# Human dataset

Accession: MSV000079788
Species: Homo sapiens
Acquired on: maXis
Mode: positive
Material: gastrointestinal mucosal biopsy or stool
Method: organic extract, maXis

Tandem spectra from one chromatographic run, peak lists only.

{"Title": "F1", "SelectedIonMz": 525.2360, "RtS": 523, "mz": [123.0823, 141.0643, 154.1036, 184.0725, 185.0966, 191.0583, 195.1214, 239.0550, 253.1579, 262.0942, 321.2074, 322.0395, 341.3074, 359.8161, 391.1595, 392.1645, 523.2874, 525.2368], "height": [22, 26, 22, 71, 21, 24, 28, 23, 23, 22, 29, 25, 46, 23, 124, 33, 22, 999]}

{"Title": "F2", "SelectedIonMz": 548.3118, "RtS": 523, "mz": [119.0831, 133.0642, 171.1155, 187.1223, 199.0084, 227.0491, 245.1230, 249.9391, 257.0527, 283.1103, 313.1194, 314.1273, 349.2729, 447.1922, 448.1871, 503.2492, 504.2527, 545.4033], "height": [116, 262, 325, 118, 116, 240, 128, 121, 208, 207, 999, 203, 123, 445, 195, 274, 161, 143]}

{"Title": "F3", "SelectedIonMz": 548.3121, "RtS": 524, "mz": [133.0635, 156.1311, 171.1161, 175.0305, 178.1108, 207.1177, 227.0491, 231.0842, 257.0555, 261.1907, 283.1071, 313.1181, 339.2166, 369.1883, 435.8027, 447.1908, 488.3418, 503.2544], "height": [160, 116, 142, 107, 110, 177, 226, 133, 151, 122, 267, 999, 119, 179, 114, 309, 107, 258]}

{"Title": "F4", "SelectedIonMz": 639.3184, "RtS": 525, "mz": [138.0584, 144.0607, 184.0737, 264.2741, 279.1146, 297.1238, 297.1853, 323.1713, 353.1866, 354.1942, 371.1937, 441.9530, 453.4020, 525.2311, 526.2330, 583.2562, 584.2602, 639.3151], "height": [177, 175, 427, 230, 197, 301, 195, 263, 999, 240, 402, 180, 220, 653, 210, 622, 190, 561]}

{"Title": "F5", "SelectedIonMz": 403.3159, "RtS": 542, "mz": [115.9636, 117.9583, 126.9606, 163.1071, 171.1378, 177.1330, 208.2145, 212.9248, 219.2596, 226.0995, 239.1254, 241.9493, 254.9223, 311.9401, 315.1863, 340.1862, 349.8373, 403.3180], "height": [137, 255, 96, 111, 231, 109, 98, 102, 98, 108, 101, 96, 187, 120, 98, 94, 99, 999]}

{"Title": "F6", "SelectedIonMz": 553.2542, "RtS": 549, "mz": [173.0825, 180.0393, 195.0992, 222.0147, 223.9708, 257.9977, 261.9688, 267.0150, 273.0973, 285.0569, 311.2011, 313.2045, 380.2520, 419.1768, 426.3211, 489.4363, 523.1647, 553.2538], "height": [40, 37, 40, 37, 48, 47, 44, 40, 38, 48, 40, 58, 43, 175, 38, 43, 45, 999]}

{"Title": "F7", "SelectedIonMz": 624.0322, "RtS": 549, "mz": [289.9435, 331.9519, 351.9589, 353.9541, 393.9692, 413.9768, 415.9699, 455.9873, 457.9831, 475.9931, 477.9886, 540.0055, 541.0068, 558.0156, 622.0287, 624.0329], "height": [12, 19, 17, 11, 26, 26, 22, 33, 11, 32, 64, 152, 15, 40, 999, 23]}

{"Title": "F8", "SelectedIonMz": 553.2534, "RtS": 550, "mz": [137.0559, 184.0768, 187.0000, 211.8908, 234.9727, 257.8126, 264.2659, 265.1344, 294.2423, 296.1988, 337.2043, 396.9714, 417.3211, 419.1779, 426.3214, 426.8250, 516.5568, 553.2546], "height": [69, 53, 44, 47, 45, 49, 59, 44, 44, 50, 50, 48, 46, 188, 60, 52, 46, 999]}

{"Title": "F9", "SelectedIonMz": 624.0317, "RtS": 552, "mz": [289.9420, 331.9536, 351.9591, 393.9701, 413.9758, 415.9726, 455.9871, 475.9932, 477.9882, 540.0048, 541.0082, 558.0153, 622.0286, 624.0297], "height": [11, 16, 16, 46, 22, 17, 30, 26, 50, 126, 19, 39, 999, 26]}

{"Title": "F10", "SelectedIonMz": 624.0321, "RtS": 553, "mz": [269.9365, 289.9421, 331.9533, 351.9592, 353.9550, 393.9700, 395.9641, 413.9757, 415.9711, 455.9874, 457.9821, 475.9926, 477.9879, 540.0045, 541.0055, 558.0154, 622.0286, 624.0304], "height": [13, 14, 30, 23, 12, 50, 15, 31, 27, 33, 15, 39, 63, 140, 17, 56, 999, 31]}

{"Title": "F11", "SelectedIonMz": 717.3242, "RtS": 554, "mz": [51.9892, 183.0738, 184.0717, 265.2476, 271.2662, 278.2390, 279.2313, 301.2011, 339.2851, 440.1661, 449.3593, 469.2698, 496.2318, 577.4999, 604.3367, 640.0925, 644.2679, 717.3210], "height": [178, 161, 944, 168, 180, 171, 161, 220, 171, 284, 173, 163, 178, 185, 210, 168, 418, 999]}

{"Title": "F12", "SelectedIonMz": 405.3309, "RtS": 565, "mz": [119.9573, 124.9996, 133.0839, 135.1165, 184.0713, 184.9872, 185.0756, 187.0162, 198.9987, 207.0506, 264.2665, 264.3047, 265.2694, 293.2115, 321.2058, 326.1224, 339.2258, 405.3306], "height": [90, 241, 100, 166, 999, 100, 140, 93, 102, 92, 719, 115, 190, 102, 316, 99, 141, 337]}

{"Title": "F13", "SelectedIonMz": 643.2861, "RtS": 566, "mz": [115.9619, 116.9628, 122.0320, 156.9896, 163.9757, 184.0726, 195.9213, 213.9273, 236.9481, 254.9549, 296.2556, 301.1396, 321.2090, 396.0743, 425.2600, 523.2341, 623.3180, 643.2875], "height": [158, 39, 39, 76, 39, 84, 126, 147, 121, 60, 48, 38, 66, 39, 39, 40, 41, 999]}

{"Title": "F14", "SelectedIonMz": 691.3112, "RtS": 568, "mz": [98.0707, 184.0714, 265.8500, 282.9772, 306.1336, 327.2777, 335.1385, 336.1364, 351.2518, 370.1908, 393.4344, 447.4398, 453.0706, 466.2260, 487.2747, 558.2325, 622.0117, 691.3110], "height": [50, 155, 38, 41, 43, 61, 40, 37, 62, 41, 42, 40, 45, 38, 42, 42, 47, 999]}

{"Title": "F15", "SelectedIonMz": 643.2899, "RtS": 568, "mz": [115.9625, 156.9907, 165.0347, 179.1122, 184.0734, 199.1177, 213.9281, 236.9447, 265.1116, 269.1384, 271.1101, 301.1873, 309.0166, 369.3423, 371.1935, 453.2843, 472.7166, 643.2905], "height": [218, 161, 102, 102, 142, 127, 295, 262, 111, 100, 102, 114, 107, 111, 111, 110, 103, 999]}

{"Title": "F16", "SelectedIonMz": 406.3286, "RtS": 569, "mz": [93.0729, 98.9840, 107.0859, 124.9994, 127.0033, 140.0249, 157.0189, 166.0635, 184.0726, 185.0766, 236.1135, 264.2662, 265.0916, 265.1763, 265.2719, 342.1912, 360.3219, 406.3227], "height": [49, 51, 49, 200, 67, 54, 49, 102, 999, 86, 47, 560, 49, 47, 102, 63, 80, 51]}

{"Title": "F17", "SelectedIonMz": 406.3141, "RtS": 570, "mz": [124.9942, 166.0640, 170.9879, 181.0424, 184.0670, 185.0697, 213.0422, 249.1012, 262.2462, 264.2581, 265.2598, 286.1258, 327.1717, 347.1425, 360.3088, 361.1468, 361.3100, 406.3105], "height": [152, 105, 47, 74, 999, 94, 54, 49, 70, 557, 123, 56, 63, 47, 112, 47, 60, 88]}

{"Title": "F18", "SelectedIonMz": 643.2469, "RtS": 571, "mz": [115.9540, 123.1072, 147.1074, 168.0556, 184.0618, 186.0616, 213.9192, 235.1579, 359.6523, 375.1453, 376.1346, 423.2188, 622.2709, 623.2662, 624.2758, 627.6689, 641.2454, 643.2470], "height": [21, 27, 15, 15, 32, 18, 23, 16, 16, 29, 19, 16, 17, 15, 20, 16, 23, 999]}

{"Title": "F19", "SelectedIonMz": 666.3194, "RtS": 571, "mz": [184.0597, 206.1465, 230.1373, 261.0446, 321.1947, 332.1172, 363.8184, 428.7065, 433.1209, 434.1190, 483.3581, 565.2070, 621.2673, 621.3447, 621.9885, 622.2695, 641.7554, 663.4572], "height": [89, 67, 65, 61, 64, 73, 65, 109, 73, 69, 84, 94, 999, 61, 234, 476, 61, 64]}

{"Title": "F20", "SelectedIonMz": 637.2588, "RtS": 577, "mz": [119.0774, 147.1054, 163.0074, 169.0617, 239.0289, 283.0919, 295.0894, 336.9995, 338.0064, 393.0573, 394.0598, 469.0838, 525.1412, 526.1470, 581.2012, 582.2018, 583.2076, 637.2587], "height": [39, 145, 34, 33, 56, 37, 45, 324, 67, 438, 94, 76, 390, 97, 999, 302, 127, 300]}

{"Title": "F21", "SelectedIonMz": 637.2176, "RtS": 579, "mz": [147.0966, 162.9931, 239.0134, 260.9559, 295.0677, 336.9771, 337.9805, 393.0321, 394.0345, 469.0522, 470.0545, 525.1074, 526.1104, 527.1140, 581.1624, 582.1659, 583.1678, 637.2176], "height": [82, 15, 71, 15, 27, 394, 41, 378, 51, 78, 21, 373, 93, 24, 999, 306, 58, 319]}

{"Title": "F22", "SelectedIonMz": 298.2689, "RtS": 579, "mz": [98.0813, 100.0593, 102.0761, 103.0578, 116.0908, 117.9643, 123.0612, 130.1044, 132.9748, 133.9574, 158.1310, 172.0665, 179.9959, 195.0863, 215.1669, 221.1971, 257.2170, 298.2691], "height": [30, 22, 106, 23, 25, 25, 27, 37, 25, 22, 44, 27, 28, 23, 24, 23, 24, 999]}

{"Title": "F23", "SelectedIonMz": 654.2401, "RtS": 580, "mz": [147.0962, 189.1353, 239.0134, 295.0682, 336.9760, 393.0316, 394.0347, 469.0530, 470.0554, 525.1065, 526.1110, 581.1622, 582.1642, 583.1667, 584.1672, 637.2161, 638.2186, 639.2239], "height": [46, 21, 17, 26, 196, 198, 34, 59, 20, 310, 85, 999, 306, 57, 21, 646, 236, 62]}

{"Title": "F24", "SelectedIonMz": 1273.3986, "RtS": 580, "mz": [393.0213, 525.0950, 526.0999, 581.1495, 582.1516, 583.1547, 637.2034, 638.2058, 639.2082, 640.2100], "height": [22, 42, 11, 338, 119, 23, 999, 324, 72, 10]}

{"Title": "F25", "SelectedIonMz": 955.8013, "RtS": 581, "mz": [336.9690, 393.0224, 469.0427, 525.0948, 526.0988, 581.1490, 582.1525, 583.1544, 637.2036, 638.2059, 639.2076, 640.2120], "height": [27, 57, 13, 89, 30, 566, 181, 45, 999, 315, 72, 12]}

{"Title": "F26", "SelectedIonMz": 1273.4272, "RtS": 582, "mz": [393.0298, 525.1062, 526.1088, 581.1616, 582.1646, 583.1661, 637.2170, 638.2198, 639.2223, 640.2238], "height": [17, 41, 15, 343, 128, 26, 999, 298, 69, 11]}

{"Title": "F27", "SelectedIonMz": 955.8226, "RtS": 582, "mz": [336.9764, 393.0305, 394.0344, 469.0501, 525.1058, 526.1094, 527.1127, 581.1619, 582.1642, 583.1672, 637.2161, 638.2188, 639.2225, 640.2254], "height": [52, 96, 22, 26, 157, 49, 14, 747, 231, 56, 999, 399, 102, 22]}

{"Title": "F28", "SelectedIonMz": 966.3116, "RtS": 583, "mz": [147.1006, 327.1831, 336.9764, 393.0290, 525.1017, 526.1068, 527.1204, 581.1607, 581.2480, 582.1622, 583.1747, 637.2145, 638.2195, 639.2218, 659.1938, 660.1994, 661.1999, 662.2029], "height": [18, 28, 50, 77, 125, 42, 23, 578, 20, 195, 59, 999, 298, 84, 979, 382, 106, 28]}

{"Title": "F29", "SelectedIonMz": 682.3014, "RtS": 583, "mz": [184.0592, 295.0863, 336.9929, 337.9993, 393.0509, 394.0544, 428.8046, 469.0787, 470.0735, 525.1336, 526.1345, 527.1345, 581.1910, 582.1932, 583.1974, 637.2484, 638.2493, 639.2543], "height": [93, 85, 250, 109, 225, 145, 57, 124, 79, 196, 307, 161, 371, 999, 326, 298, 445, 168]}

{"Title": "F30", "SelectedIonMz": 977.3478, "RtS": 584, "mz": [184.0553, 337.1598, 481.5013, 568.0699, 572.0706, 581.1950, 635.1077, 637.2484, 638.2457, 639.2522, 657.6911, 659.2261, 660.2287, 660.3467, 661.2306, 662.2475, 678.2221, 960.3984], "height": [95, 34, 29, 47, 30, 47, 29, 196, 83, 38, 27, 999, 330, 30, 75, 48, 30, 30]}

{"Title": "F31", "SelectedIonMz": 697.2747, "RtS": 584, "mz": [147.1058, 184.0554, 337.0382, 393.0473, 404.1364, 424.4978, 525.1342, 526.1373, 581.1912, 582.1899, 583.2062, 637.2509, 638.2469, 658.8437, 658.9865, 659.2280, 659.3262, 660.2269], "height": [32, 48, 23, 38, 23, 21, 44, 30, 158, 29, 29, 98, 40, 23, 22, 999, 49, 197]}

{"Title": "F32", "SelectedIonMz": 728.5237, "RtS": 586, "mz": [109.0935, 121.0942, 139.0683, 155.0042, 184.0654, 217.1105, 307.2856, 337.2591, 338.2643, 339.2752, 340.2767, 377.1805, 392.2768, 427.3937, 546.4520, 587.5135, 589.5292, 637.2837], "height": [168, 161, 168, 168, 999, 190, 421, 772, 570, 729, 210, 168, 312, 166, 158, 185, 217, 190]}

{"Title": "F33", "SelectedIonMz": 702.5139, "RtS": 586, "mz": [107.0816, 135.1089, 165.1557, 184.0644, 224.1282, 266.2711, 279.2576, 313.3098, 339.2751, 340.2764, 341.2875, 364.2472, 563.5038, 629.9287, 659.2557, 659.3279, 660.2617, 661.2676], "height": [106, 148, 94, 875, 91, 143, 175, 94, 769, 183, 161, 216, 143, 104, 999, 130, 349, 91]}

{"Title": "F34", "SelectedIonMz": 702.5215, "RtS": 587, "mz": [184.0668, 185.0700, 187.1414, 229.1583, 243.0818, 252.9799, 265.2459, 313.2617, 337.2594, 339.2780, 340.2798, 364.2500, 376.3094, 397.2531, 487.3620, 659.2670, 660.2756, 661.2592], "height": [999, 133, 51, 64, 60, 57, 102, 77, 101, 411, 134, 175, 74, 52, 58, 371, 56, 78]}

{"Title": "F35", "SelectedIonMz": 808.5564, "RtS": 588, "mz": [124.9961, 146.9765, 184.0666, 185.0720, 247.2336, 341.1087, 384.3296, 419.9241, 528.3271, 603.5121, 606.5339, 621.5578, 625.4957, 627.4990, 749.4869, 750.4916, 751.5000, 808.5504], "height": [53, 245, 999, 58, 40, 45, 40, 39, 44, 74, 41, 42, 100, 41, 95, 65, 66, 208]}

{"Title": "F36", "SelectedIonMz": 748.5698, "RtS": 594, "mz": [123.1162, 147.1117, 184.0695, 185.0714, 186.0736, 265.2466, 304.1635, 312.6670, 406.1941, 577.5035, 603.5265, 604.5248, 605.5343, 606.5347, 712.4348, 746.5864, 748.5612, 748.5753], "height": [38, 36, 999, 153, 41, 41, 37, 44, 47, 55, 57, 47, 191, 98, 38, 43, 68, 46]}

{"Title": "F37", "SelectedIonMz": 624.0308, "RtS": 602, "mz": [274.9306, 289.9432, 290.9245, 331.9537, 351.9604, 393.9706, 413.9768, 415.9716, 455.9862, 475.9926, 477.9879, 478.9830, 540.0057, 541.0050, 558.0155, 622.0289, 624.0327], "height": [10, 15, 10, 19, 14, 36, 29, 19, 24, 38, 51, 12, 133, 19, 43, 999, 28]}

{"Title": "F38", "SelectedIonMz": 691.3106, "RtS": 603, "mz": [79.0069, 149.9736, 184.0700, 262.9861, 267.2682, 279.1515, 294.2863, 327.2927, 365.2317, 394.1844, 420.3228, 460.8208, 481.1902, 635.2458, 689.3332, 689.4329, 689.5739, 691.3082], "height": [55, 55, 179, 61, 55, 57, 54, 55, 54, 52, 62, 56, 52, 63, 57, 53, 58, 999]}

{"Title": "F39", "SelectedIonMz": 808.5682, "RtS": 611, "mz": [146.9788, 147.9825, 184.0708, 185.0738, 265.2455, 267.2618, 465.2304, 603.5223, 604.5255, 605.5356, 625.5044, 626.5073, 627.5165, 749.4946, 750.4966, 751.5064, 752.5041, 808.5684], "height": [999, 58, 389, 38, 40, 38, 70, 296, 94, 88, 563, 241, 155, 476, 219, 108, 47, 637]}

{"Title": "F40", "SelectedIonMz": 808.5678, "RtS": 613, "mz": [146.9786, 147.9839, 184.0704, 263.2309, 265.2507, 465.2291, 603.5247, 604.5251, 605.5330, 625.5069, 626.5070, 626.5680, 627.5179, 749.4943, 750.5002, 751.5064, 752.5084, 808.5679], "height": [999, 36, 429, 41, 45, 54, 219, 106, 72, 506, 229, 69, 152, 414, 224, 161, 72, 656]}

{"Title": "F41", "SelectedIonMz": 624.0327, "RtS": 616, "mz": [269.9367, 289.9423, 290.9267, 331.9532, 351.9594, 393.9692, 395.9648, 413.9754, 415.9717, 455.9875, 457.9827, 475.9925, 477.9885, 540.0044, 541.0029, 558.0146, 622.0283, 624.0301], "height": [12, 18, 12, 25, 16, 33, 11, 20, 19, 24, 15, 34, 47, 133, 19, 33, 999, 29]}

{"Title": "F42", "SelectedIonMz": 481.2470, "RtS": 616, "mz": [115.0729, 136.0593, 148.1292, 159.0004, 165.1649, 174.9861, 195.9662, 206.9173, 223.0998, 224.0836, 268.0714, 275.0763, 353.1729, 359.2128, 401.9171, 425.1789, 479.3084, 481.2466], "height": [142, 120, 138, 183, 118, 136, 142, 130, 128, 120, 140, 292, 122, 203, 124, 146, 134, 999]}

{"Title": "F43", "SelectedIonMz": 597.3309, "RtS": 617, "mz": [118.0927, 134.0657, 147.0831, 170.0310, 184.0732, 213.0583, 295.1497, 298.3033, 309.1144, 310.3142, 328.3122, 339.2521, 361.1524, 361.2765, 384.3052, 426.2938, 454.4297, 597.3295], "height": [97, 92, 105, 94, 232, 101, 175, 90, 97, 139, 120, 91, 159, 90, 92, 88, 90, 999]}

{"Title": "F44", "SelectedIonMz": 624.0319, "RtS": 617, "mz": [331.9535, 351.9583, 353.9525, 393.9686, 413.9759, 415.9701, 455.9862, 475.9924, 477.9872, 540.0040, 541.0070, 558.0147, 622.0283, 624.0332], "height": [19, 15, 11, 31, 21, 17, 32, 32, 50, 136, 21, 42, 999, 28]}

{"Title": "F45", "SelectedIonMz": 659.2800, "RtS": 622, "mz": [123.1078, 129.0962, 161.1205, 184.0624, 204.0738, 259.9906, 264.2540, 275.9354, 281.9774, 286.1954, 299.1127, 301.1271, 351.1926, 369.3918, 371.2355, 391.1700, 514.7188, 659.2817], "height": [17, 19, 16, 37, 22, 15, 17, 15, 16, 17, 19, 17, 15, 23, 16, 20, 18, 999]}

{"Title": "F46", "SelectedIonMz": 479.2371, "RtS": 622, "mz": [104.0952, 114.0870, 121.0893, 139.0206, 140.0679, 164.9825, 183.9941, 184.0641, 209.0975, 217.1057, 264.2672, 265.2488, 284.9592, 329.1514, 339.2672, 380.9854, 396.7628, 479.2386], "height": [59, 96, 74, 63, 61, 65, 63, 127, 63, 61, 63, 63, 59, 63, 75, 65, 75, 999]}

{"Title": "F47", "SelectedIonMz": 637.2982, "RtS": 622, "mz": [162.0706, 163.0463, 165.0198, 166.0217, 184.0609, 191.1672, 241.0459, 264.2465, 297.1072, 337.0070, 353.1637, 354.1656, 525.1877, 581.2412, 582.2358, 583.2379, 584.0901, 637.2996], "height": [127, 129, 474, 135, 188, 235, 147, 171, 308, 161, 999, 311, 190, 576, 232, 134, 132, 980]}

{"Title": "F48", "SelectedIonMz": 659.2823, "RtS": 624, "mz": [139.0305, 162.0635, 165.0181, 168.0585, 184.0613, 264.2466, 274.0710, 287.9881, 301.2040, 319.0900, 335.6575, 344.1778, 353.1484, 384.2359, 639.3071, 643.4788, 645.4821, 659.2824], "height": [17, 39, 21, 22, 42, 25, 18, 14, 16, 14, 14, 14, 15, 14, 18, 15, 15, 999]}

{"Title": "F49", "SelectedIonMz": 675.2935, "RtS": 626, "mz": [109.0973, 133.0597, 163.0511, 184.0681, 185.0715, 237.0964, 254.1531, 367.1887, 411.8636, 417.2950, 421.2715, 427.3148, 447.2585, 619.2362, 625.2775, 673.4191, 673.6234, 675.2946], "height": [39, 38, 42, 171, 78, 39, 42, 53, 40, 37, 39, 39, 40, 48, 37, 44, 39, 999]}

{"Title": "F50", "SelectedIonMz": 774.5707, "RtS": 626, "mz": [155.0116, 164.0013, 184.0666, 185.0706, 226.2507, 339.2757, 341.2937, 358.2900, 516.3002, 591.5133, 601.4958, 615.6147, 631.5432, 633.5577, 634.5557, 772.5308, 772.5768, 774.5718], "height": [31, 31, 999, 109, 28, 54, 33, 31, 38, 47, 31, 31, 48, 120, 68, 42, 32, 40]}

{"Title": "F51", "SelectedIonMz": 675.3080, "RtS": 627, "mz": [93.0682, 174.7926, 184.0706, 266.0062, 303.1919, 304.2693, 310.1257, 312.7426, 327.1881, 350.7865, 358.2229, 367.2016, 367.2602, 576.4355, 589.3400, 619.2455, 673.3364, 675.3110], "height": [56, 49, 251, 48, 55, 46, 46, 51, 51, 52, 46, 53, 49, 51, 47, 56, 61, 999]}

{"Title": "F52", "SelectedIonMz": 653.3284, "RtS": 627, "mz": [107.0848, 173.0362, 184.0705, 264.2631, 293.1266, 311.1471, 337.1902, 344.1320, 353.1841, 367.2049, 447.1528, 502.3517, 581.2446, 583.2611, 597.2690, 598.2666, 637.3336, 653.3275], "height": [155, 92, 175, 85, 105, 92, 161, 85, 124, 153, 101, 84, 101, 85, 184, 108, 219, 999]}

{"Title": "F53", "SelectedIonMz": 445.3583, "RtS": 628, "mz": [121.1000, 144.0149, 155.0138, 170.0008, 184.0698, 195.0819, 211.0272, 213.9363, 217.1903, 226.9381, 288.9948, 300.1985, 323.9924, 336.1585, 368.2583, 441.8648, 443.2489, 445.3610], "height": [86, 87, 73, 70, 125, 94, 77, 71, 69, 74, 71, 69, 75, 76, 110, 70, 71, 999]}

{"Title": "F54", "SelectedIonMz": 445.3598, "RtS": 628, "mz": [123.1033, 129.0668, 148.0407, 161.9804, 169.0614, 174.0182, 184.9109, 192.0110, 199.0059, 201.0136, 226.0347, 228.9339, 312.1664, 335.1316, 426.3144, 443.1863, 443.3405, 445.3598], "height": [131, 121, 135, 125, 123, 137, 123, 127, 131, 135, 123, 127, 139, 123, 127, 125, 170, 999]}

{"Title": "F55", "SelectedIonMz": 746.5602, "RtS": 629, "mz": [109.1019, 123.0195, 135.1145, 152.0460, 163.1463, 184.0706, 185.0728, 308.2885, 339.2880, 445.3665, 603.5275, 604.5269, 605.5428, 606.5429, 607.5535, 643.2937, 664.0387, 730.3722], "height": [33, 35, 38, 34, 31, 999, 89, 51, 100, 32, 81, 80, 276, 90, 60, 38, 33, 34]}

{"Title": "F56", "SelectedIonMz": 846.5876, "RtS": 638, "mz": [109.0984, 184.0660, 185.0700, 265.2443, 323.3162, 339.2765, 340.2775, 352.2686, 353.2762, 397.3640, 477.3276, 659.5734, 660.5751, 661.5859, 662.5894, 663.5978, 664.6005, 694.6221], "height": [92, 999, 84, 99, 69, 48, 75, 61, 45, 72, 47, 170, 121, 698, 250, 124, 49, 51]}

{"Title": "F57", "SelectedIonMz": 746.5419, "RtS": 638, "mz": [109.0974, 124.9967, 132.8737, 184.0662, 185.0695, 265.2477, 308.2849, 339.2785, 480.2930, 577.4927, 599.3220, 603.5103, 604.5189, 605.5272, 606.5303, 607.5408, 664.0092, 667.7552], "height": [26, 28, 21, 999, 128, 19, 26, 43, 21, 32, 22, 87, 68, 232, 100, 22, 22, 24]}

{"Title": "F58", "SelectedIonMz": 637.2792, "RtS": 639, "mz": [147.1107, 184.0674, 185.0705, 239.0393, 264.2553, 287.1268, 295.0963, 313.1081, 351.1482, 369.1728, 393.0714, 449.1306, 450.1340, 469.0957, 525.1599, 581.2183, 582.2238, 637.2802], "height": [78, 74, 24, 34, 27, 34, 38, 24, 35, 37, 27, 322, 73, 22, 27, 169, 37, 999]}

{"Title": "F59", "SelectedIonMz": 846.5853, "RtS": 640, "mz": [95.0804, 109.0994, 143.1203, 184.0659, 185.0684, 186.0669, 204.0809, 321.2997, 339.2726, 352.2727, 356.7364, 395.3367, 605.5279, 659.5670, 660.5715, 661.5874, 662.5922, 663.5980], "height": [139, 71, 72, 999, 210, 74, 79, 74, 115, 258, 71, 98, 70, 233, 267, 999, 648, 158]}

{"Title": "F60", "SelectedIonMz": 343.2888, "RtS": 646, "mz": [95.1061, 98.9854, 107.0870, 118.9573, 124.9997, 133.0677, 135.1209, 136.1233, 143.0865, 147.1163, 151.1458, 184.0737, 217.1595, 226.0930, 260.9202, 264.2717, 265.2732, 266.2709], "height": [67, 56, 85, 62, 201, 61, 59, 83, 53, 70, 54, 999, 50, 52, 56, 560, 104, 56]}

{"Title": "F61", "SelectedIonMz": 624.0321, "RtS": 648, "mz": [289.9416, 331.9529, 351.9594, 393.9692, 413.9745, 415.9721, 455.9868, 475.9931, 477.9890, 540.0056, 541.0083, 558.0151, 622.0291, 624.0317], "height": [10, 28, 15, 30, 18, 20, 24, 36, 54, 135, 17, 36, 999, 32]}

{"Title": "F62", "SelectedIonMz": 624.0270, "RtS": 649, "mz": [289.9395, 290.9251, 329.9521, 331.9502, 351.9554, 393.9659, 413.9728, 415.9650, 455.9823, 475.9887, 477.9829, 540.0002, 541.0035, 558.0103, 622.0224, 624.0251], "height": [10, 10, 11, 22, 15, 34, 19, 24, 39, 32, 47, 138, 19, 41, 999, 29]}

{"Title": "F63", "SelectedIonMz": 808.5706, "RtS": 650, "mz": [124.9974, 146.9793, 184.0712, 185.0724, 207.9978, 266.9867, 361.2734, 603.5285, 604.5297, 605.5381, 620.5297, 625.5118, 626.5096, 627.5206, 749.4971, 750.5038, 751.5121, 808.5770], "height": [54, 395, 999, 57, 39, 54, 43, 72, 62, 58, 80, 124, 92, 62, 124, 76, 90, 227]}

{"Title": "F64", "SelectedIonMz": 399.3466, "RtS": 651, "mz": [115.9677, 117.9596, 124.9983, 125.0152, 173.0118, 179.0281, 181.0515, 184.0259, 184.0726, 186.9804, 208.0254, 222.0445, 232.0202, 239.1102, 258.0074, 264.2658, 293.1436, 309.9439], "height": [128, 295, 167, 102, 103, 102, 112, 163, 999, 213, 141, 127, 122, 102, 113, 212, 140, 105]}

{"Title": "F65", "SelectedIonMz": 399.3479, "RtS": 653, "mz": [104.1070, 115.9637, 117.9576, 155.0154, 174.0016, 184.0726, 184.0989, 185.0847, 222.9693, 250.0634, 264.2700, 268.9836, 269.9341, 288.9234, 295.9187, 318.9882, 331.9585, 375.9641], "height": [122, 297, 125, 104, 98, 999, 134, 105, 148, 136, 281, 112, 98, 136, 118, 114, 108, 155]}

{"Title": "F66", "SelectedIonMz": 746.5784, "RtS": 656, "mz": [95.0832, 109.1002, 111.1174, 124.9996, 184.0752, 185.0786, 265.2518, 267.2695, 308.2995, 310.3102, 339.2883, 504.3503, 603.5464, 604.5413, 605.5552, 606.5597, 607.5649, 744.5998], "height": [18, 24, 18, 39, 999, 112, 45, 21, 22, 28, 21, 26, 36, 25, 268, 74, 33, 26]}

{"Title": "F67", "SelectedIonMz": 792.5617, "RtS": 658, "mz": [95.0848, 109.0997, 111.1143, 155.0063, 165.1638, 184.0727, 185.0762, 186.0754, 265.2522, 267.2666, 339.2896, 341.3033, 352.2832, 354.2991, 605.5472, 605.6136, 606.5507, 607.5558], "height": [50, 60, 46, 49, 47, 999, 140, 73, 87, 69, 57, 63, 88, 37, 943, 48, 372, 94]}

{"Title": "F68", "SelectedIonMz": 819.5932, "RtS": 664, "mz": [95.0864, 124.9988, 166.0638, 184.0732, 185.0772, 186.0766, 204.0835, 265.2510, 295.2955, 352.2818, 554.3521, 633.5800, 634.5861, 635.5865, 636.5883, 815.6917, 816.6986, 817.6992], "height": [11, 20, 15, 999, 110, 43, 15, 14, 13, 11, 10, 179, 84, 19, 16, 13, 15, 13]}

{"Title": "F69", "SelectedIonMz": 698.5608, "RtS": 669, "mz": [95.0869, 121.0983, 135.1212, 138.1020, 140.0759, 155.0073, 184.0754, 199.1312, 264.2721, 337.2789, 339.2874, 390.2807, 406.8104, 427.3319, 429.2343, 431.4362, 479.3489, 561.5350], "height": [113, 104, 135, 121, 109, 108, 999, 102, 134, 189, 454, 142, 118, 111, 121, 104, 113, 118]}

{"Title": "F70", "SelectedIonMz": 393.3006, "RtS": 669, "mz": [65.0503, 125.0011, 149.0245, 150.0264, 156.9844, 158.9949, 166.0647, 170.9954, 184.0741, 184.1075, 209.0842, 211.0722, 213.0202, 262.2581, 264.2679, 266.2844, 267.1024, 271.1198], "height": [59, 60, 999, 157, 104, 60, 90, 93, 297, 60, 59, 67, 65, 78, 261, 74, 71, 61]}

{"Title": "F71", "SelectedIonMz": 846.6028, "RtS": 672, "mz": [95.0833, 155.0052, 184.0698, 185.0717, 186.0757, 265.2483, 321.3061, 339.2863, 352.2752, 353.2787, 397.3617, 410.3494, 659.5845, 660.5901, 661.6019, 661.6819, 662.6025, 663.6107], "height": [62, 57, 999, 63, 63, 120, 61, 89, 129, 57, 126, 76, 364, 150, 770, 57, 292, 116]}

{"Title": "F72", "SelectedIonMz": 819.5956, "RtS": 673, "mz": [121.1008, 125.0004, 135.1156, 184.0736, 185.0768, 186.0774, 204.0891, 265.2527, 266.2497, 339.2950, 352.2859, 369.3356, 631.5674, 632.5728, 633.5823, 634.5857, 635.5873, 817.7038], "height": [26, 61, 22, 999, 115, 44, 26, 15, 16, 43, 37, 16, 26, 25, 314, 140, 46, 20]}

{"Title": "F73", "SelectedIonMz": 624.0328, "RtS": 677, "mz": [269.9351, 289.9442, 331.9537, 351.9610, 353.9574, 393.9713, 413.9781, 415.9731, 455.9871, 457.9829, 475.9937, 477.9894, 540.0068, 541.0096, 558.0168, 622.0305, 624.0331], "height": [13, 13, 19, 12, 11, 38, 26, 23, 33, 12, 39, 71, 145, 17, 51, 999, 25]}

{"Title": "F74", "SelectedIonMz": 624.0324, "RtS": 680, "mz": [125.9906, 289.9445, 331.9532, 351.9622, 353.9544, 393.9710, 413.9765, 415.9731, 455.9872, 457.9825, 475.9924, 477.9887, 478.9879, 540.0054, 541.0078, 558.0162, 622.0290, 624.0350], "height": [13, 17, 20, 18, 14, 37, 25, 22, 27, 15, 46, 53, 10, 155, 20, 52, 999, 28]}
